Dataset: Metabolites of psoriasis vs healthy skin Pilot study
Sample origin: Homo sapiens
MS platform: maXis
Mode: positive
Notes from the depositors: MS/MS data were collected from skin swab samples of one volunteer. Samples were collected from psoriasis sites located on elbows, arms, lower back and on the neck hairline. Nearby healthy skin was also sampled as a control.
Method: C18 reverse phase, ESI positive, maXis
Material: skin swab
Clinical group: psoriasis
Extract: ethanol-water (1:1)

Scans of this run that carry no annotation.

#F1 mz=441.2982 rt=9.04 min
TOP: 441.301. HIGH: 417.832 / 202.163 / 76.038. MID: 188.092 / 267.785 / 418.299 / 315.161 / 392.379 / 135.118 / 438.663 / 102.073 / 184.881 / 360.232 / 395.188 / 436.061 / 188.111 / 332.820.

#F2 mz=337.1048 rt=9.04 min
TOP: 337.106. HIGH: 211.119 / 295.200 / 218.114 / 153.047 / 319.277 / 226.960 / 218.875 / 114.093 / 335.177 / 298.313. MID: 224.970.

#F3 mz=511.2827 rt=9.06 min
TOP: 142.938. MID: 511.281 / 144.934 / 509.381 / 221.158 / 151.117 / 169.199 / 469.382 / 493.427 / 92.011 / 398.186 / 133.092 / 143.935 / 160.949 / 197.077 / 228.211 / 336.799 / 441.850 / 508.577 / 178.955 / 507.224 / 97.096 / 142.990 / 249.117 / 462.713. LOW: 470.390 / 491.384 / 463.783 / 211.136 / 202.169 / 381.335 / 493.378 / 508.434 / 107.086 / 223.128 / 199.153.

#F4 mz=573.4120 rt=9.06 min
TOP: 317.172 / 573.410. HIGH: 318.178 / 164.917. MID: 571.401 / 142.938 / 319.185 / 315.156 / 570.443 / 115.119 / 571.457 / 231.103 / 564.870 / 207.135 / 553.419 / 207.106 / 426.758 / 147.044 / 194.937 / 112.085 / 309.199 / 113.067 / 117.094 / 162.135 / 411.356 / 537.988 / 189.109 / 202.897 / 267.274 / 307.251 / 95.085 / 291.163 / 538.421 / 246.139 / 173.147 / 257.218.

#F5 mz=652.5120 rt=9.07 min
TOP: 411.365. HIGH: 393.355 / 412.360 / 429.374 / 189.110 / 617.468 / 383.371 / 266.842 / 649.539 / 264.857 / 164.918 / 421.408 / 195.189 / 618.488 / 162.885 / 283.055 / 323.193 / 221.122 / 411.436. MID: 172.139 / 183.114 / 198.103 / 265.848 / 293.219 / 253.207 / 427.359 / 121.101 / 193.120 / 599.477 / 649.469 / 219.128 / 177.128 / 171.139 / 237.931 / 409.346 / 511.271.

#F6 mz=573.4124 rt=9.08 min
TOP: 573.412 / 317.173. HIGH: 164.919. MID: 318.169 / 196.110 / 571.444 / 571.395 / 315.159 / 149.101 / 207.105 / 129.052 / 493.387 / 163.118 / 225.112 / 565.972 / 167.078 / 315.205 / 529.505 / 87.047 / 540.485 / 127.151 / 213.219 / 554.449 / 202.897 / 421.828 / 335.189 / 397.369 / 505.399 / 319.180 / 259.166 / 173.134 / 393.321 / 518.362 / 502.187 / 289.141 / 425.363.

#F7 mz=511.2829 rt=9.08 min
TOP: 142.939. HIGH: 509.380. MID: 511.287 / 318.791 / 160.948 / 425.076 / 199.094 / 327.197 / 113.131 / 269.270 / 172.006 / 216.927 / 495.469 / 507.722 / 438.801 / 115.059 / 242.244 / 285.173 / 121.105 / 508.439 / 81.068 / 240.080 / 195.103 / 347.796 / 173.100 / 508.295 / 508.147 / 143.937 / 463.436 / 491.393. LOW: 170.095 / 174.148 / 419.826 / 169.116 / 229.140 / 479.401.

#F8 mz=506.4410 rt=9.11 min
TOP: 171.138 / 172.140. HIGH: 186.080 / 141.964 / 95.050 / 175.130 / 221.137 / 311.271 / 98.106 / 227.197 / 337.113 / 185.175 / 208.886 / 282.243 / 287.174 / 489.793 / 503.377. MID: 504.407 / 89.056 / 155.065 / 173.150 / 381.342 / 487.814 / 301.815 / 424.785 / 489.826 / 343.144 / 395.331 / 369.348 / 490.427 / 409.350 / 133.087 / 326.823 / 441.286 / 174.902 / 161.136.

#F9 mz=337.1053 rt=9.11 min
TOP: 337.105. HIGH: 95.085 / 177.128 / 303.240 / 195.048 / 335.192 / 318.315.

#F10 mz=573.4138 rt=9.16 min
TOP: 317.172. HIGH: 573.412 / 318.175. MID: 315.165 / 207.101 / 537.417 / 571.389 / 319.183 / 368.193 / 537.486 / 192.908 / 184.120 / 265.141 / 353.283 / 517.371 / 162.911 / 289.172 / 395.359 / 151.147 / 133.106 / 235.177 / 119.086 / 141.011 / 157.082 / 164.919 / 283.026 / 472.480 / 97.063 / 210.115 / 297.301 / 553.444 / 571.282 / 425.257 / 318.220 / 505.409 / 278.177.

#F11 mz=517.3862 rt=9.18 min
TOP: 517.384 / 233.116. MID: 515.394 / 187.964 / 234.118 / 515.361 / 235.126 / 251.128 / 176.111 / 170.991 / 446.337 / 274.137 / 257.189 / 185.945 / 232.168 / 318.276 / 514.310 / 229.155 / 211.132 / 337.081 / 234.156 / 236.129 / 212.137 / 514.432 / 141.167 / 394.983 / 411.376 / 409.029 / 149.026 / 477.341 / 263.160 / 322.297 / 346.781 / 157.067 / 515.266 / 194.119.

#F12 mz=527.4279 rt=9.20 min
TOP: 527.424. MID: 525.414 / 449.387 / 489.342 / 490.420 / 224.872 / 334.185 / 525.528 / 193.123 / 369.341 / 325.244 / 98.982 / 177.157 / 273.137 / 142.936 / 382.353 / 443.272 / 195.117 / 311.166 / 208.909 / 491.345 / 255.156 / 295.675 / 453.256 / 273.255 / 280.844 / 195.140 / 211.131 / 390.339 / 190.897 / 112.076 / 255.219 / 516.806 / 134.149 / 464.219 / 450.349.

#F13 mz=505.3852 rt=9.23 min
TOP: 505.386. HIGH: 321.066 / 151.010 / 216.938 / 185.885. MID: 363.792 / 196.099 / 385.347 / 203.117 / 271.008 / 385.417 / 502.440 / 443.356 / 489.913 / 320.863 / 441.278 / 459.341 / 469.322 / 489.808 / 463.350 / 437.369 / 311.050 / 367.338 / 462.948 / 446.354 / 469.787 / 432.531 / 490.349 / 462.336 / 493.846 / 231.142 / 503.430. LOW: 426.795.

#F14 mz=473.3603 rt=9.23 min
TOP: 473.359 / 471.330. HIGH: 453.543 / 131.075 / 157.104 / 361.191 / 224.026 / 311.148 / 111.079 / 111.114 / 207.040 / 194.992 / 471.283. MID: 414.300 / 439.359 / 393.345 / 413.431 / 445.262 / 115.074 / 414.899 / 434.932 / 199.139 / 301.801 / 431.188 / 431.374 / 454.433 / 191.111 / 411.355 / 327.308 / 430.373 / 412.360 / 433.764 / 430.487 / 430.425 / 429.386 / 224.148.

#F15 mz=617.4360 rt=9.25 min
TOP: 617.443. HIGH: 411.366 / 333.163. MID: 615.429 / 614.452 / 102.093 / 249.189 / 511.288 / 109.060 / 606.933 / 189.121 / 293.276 / 327.251 / 397.368 / 242.246 / 202.107 / 372.258 / 393.352 / 229.175 / 359.173 / 295.938 / 378.934 / 279.242 / 222.087 / 322.274 / 467.368 / 157.099 / 313.284 / 363.208 / 409.354 / 501.353 / 429.386 / 210.925 / 243.210 / 292.259 / 517.347.

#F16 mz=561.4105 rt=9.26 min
TOP: 561.412 / 559.389 / 327.259. HIGH: 291.157 / 130.089 / 282.276 / 158.962 / 177.090 / 243.849 / 365.272 / 305.176 / 521.234 / 555.408 / 100.023 / 251.044 / 185.151 / 398.364 / 435.288 / 489.438 / 228.180 / 269.276 / 306.168 / 171.139 / 209.151 / 287.143 / 476.307. MID: 227.206 / 384.796 / 390.334 / 445.329 / 193.120 / 221.072 / 349.236 / 264.195 / 556.294 / 252.928.

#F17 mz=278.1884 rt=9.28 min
TOP: 278.190. HIGH: 233.132 / 219.143 / 119.085 / 105.065 / 206.106 / 180.047 / 191.083. MID: 208.889 / 235.216 / 234.144 / 80.948 / 190.079 / 192.088 / 203.080.

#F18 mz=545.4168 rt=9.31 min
TOP: 545.418 / 261.146. MID: 262.155 / 228.253 / 163.110 / 308.895 / 151.110 / 514.441 / 249.155 / 541.087 / 257.263 / 151.076 / 143.084 / 183.136 / 196.862 / 492.845 / 534.807 / 291.201 / 271.114 / 481.397 / 499.185 / 535.313 / 143.020 / 410.244 / 352.808 / 378.850 / 158.964 / 263.147 / 499.345 / 337.106 / 506.424 / 117.090 / 171.131 / 177.080 / 271.290 / 543.394.

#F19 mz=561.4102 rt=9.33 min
TOP: 561.412. HIGH: 540.506 / 311.212 / 86.104 / 190.917 / 228.875 / 285.986 / 289.311 / 303.193 / 184.884 / 272.254 / 397.017 / 282.280 / 131.086 / 266.258 / 320.874 / 558.492. MID: 251.243 / 119.086 / 523.485 / 273.183 / 281.292 / 376.258 / 545.470 / 537.629 / 559.397 / 150.064 / 497.383 / 527.435 / 548.455 / 241.212 / 559.516 / 139.077 / 250.253 / 305.189 / 546.529.

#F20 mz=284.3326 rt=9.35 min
TOP: 284.333. MID: 177.162 / 210.124 / 239.150 / 99.118 / 261.903 / 251.208 / 207.100 / 251.914 / 280.952 / 226.179 / 238.870 / 256.889 / 259.900 / 228.893 / 233.888 / 269.208 / 233.852 / 85.061 / 241.987 / 279.912.

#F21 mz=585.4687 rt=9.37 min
TOP: 585.470. MID: 583.441 / 411.359 / 582.464 / 412.354 / 86.109 / 194.213 / 535.362 / 232.134 / 491.688 / 264.270 / 163.108 / 201.170 / 233.129 / 397.338 / 175.072 / 289.128 / 409.330 / 113.063 / 538.089 / 117.087 / 211.003 / 336.329 / 565.533 / 567.419 / 82.943 / 309.296 / 327.290 / 566.439 / 124.087 / 254.248 / 313.228 / 451.898 / 419.304 / 582.525 / 583.492.

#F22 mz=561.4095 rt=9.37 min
TOP: 561.408. MID: 87.082 / 404.726 / 361.267 / 90.978 / 193.814 / 544.522 / 141.164 / 269.244 / 101.073 / 282.266 / 359.817 / 379.325 / 543.354 / 242.151 / 258.926 / 300.111 / 203.151 / 397.380 / 226.885 / 333.193 / 532.441 / 350.798 / 540.499 / 545.961 / 495.398 / 559.385 / 279.189 / 296.865 / 251.129 / 419.341 / 545.520 / 446.828 / 279.232 / 250.257 / 255.264.

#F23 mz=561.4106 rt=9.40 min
TOP: 561.412. MID: 203.151 / 409.398 / 163.002 / 280.279 / 249.183 / 279.161 / 307.248 / 537.550 / 210.118 / 446.299 / 514.363 / 431.383 / 249.108 / 558.322 / 301.069 / 353.794 / 239.098 / 185.888 / 515.324 / 525.410 / 527.458 / 426.413 / 505.422 / 559.418 / 284.817 / 411.352 / 544.435 / 552.391 / 414.369 / 181.081 / 189.050 / 155.181 / 523.429 / 153.096 / 490.318.

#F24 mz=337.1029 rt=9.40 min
TOP: 337.106. HIGH: 139.105 / 173.077. MID: 335.196 / 190.897.

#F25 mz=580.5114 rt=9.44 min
TOP: 280.259 / 308.292 / 578.488 / 577.480 / 143.101. HIGH: 117.094 / 196.115 / 545.399 / 324.315 / 89.058 / 562.519 / 309.303 / 362.957 / 199.175 / 577.463 / 175.114 / 283.811 / 313.309 / 320.859 / 299.268 / 411.355 / 130.027 / 513.421 / 343.346 / 467.282 / 563.480 / 577.494 / 85.099 / 578.451 / 281.262 / 321.205 / 324.289 / 578.568 / 257.249 / 307.111 / 109.101.

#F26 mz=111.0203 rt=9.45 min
TOP: 109.018 / 111.018. HIGH: 97.008 / 109.112. MID: 100.904.

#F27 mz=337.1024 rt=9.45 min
TOP: 337.101. MID: 162.915 / 183.096 / 286.326 / 290.763 / 335.182 / 279.162 / 276.211 / 267.184 / 335.207. LOW: 207.132.

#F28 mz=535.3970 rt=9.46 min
TOP: 535.399. HIGH: 533.384 / 85.065. MID: 190.897 / 239.141 / 484.451 / 509.847 / 533.433 / 82.942 / 533.480 / 207.103 / 519.494 / 209.108 / 369.796 / 108.086 / 185.116 / 231.049 / 333.270 / 193.123 / 447.350 / 223.140 / 298.863 / 532.405 / 282.275 / 352.808 / 520.491 / 206.892 / 495.306 / 302.814 / 395.414 / 420.825 / 528.207 / 393.278 / 505.395 / 366.234 / 368.864.

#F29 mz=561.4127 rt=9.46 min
TOP: 561.408. HIGH: 251.130 / 248.158 / 158.961 / 396.197 / 559.379 / 559.388 / 192.911 / 239.089 / 168.038 / 228.962 / 223.877 / 256.960 / 173.959 / 282.207 / 249.114. MID: 365.025 / 551.891 / 90.978 / 101.069 / 231.031 / 165.923 / 233.172 / 424.798 / 517.670 / 230.010 / 338.122 / 185.893 / 505.275 / 261.177 / 307.182 / 342.316 / 543.387 / 517.394 / 559.323 / 379.198.

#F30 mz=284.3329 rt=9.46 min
TOP: 284.333. HIGH: 216.927. MID: 211.894 / 245.251 / 212.004 / 238.880 / 261.895 / 226.951 / 243.884 / 192.872 / 220.883 / 221.116 / 256.889 / 279.903 / 246.904 / 280.080 / 152.963.
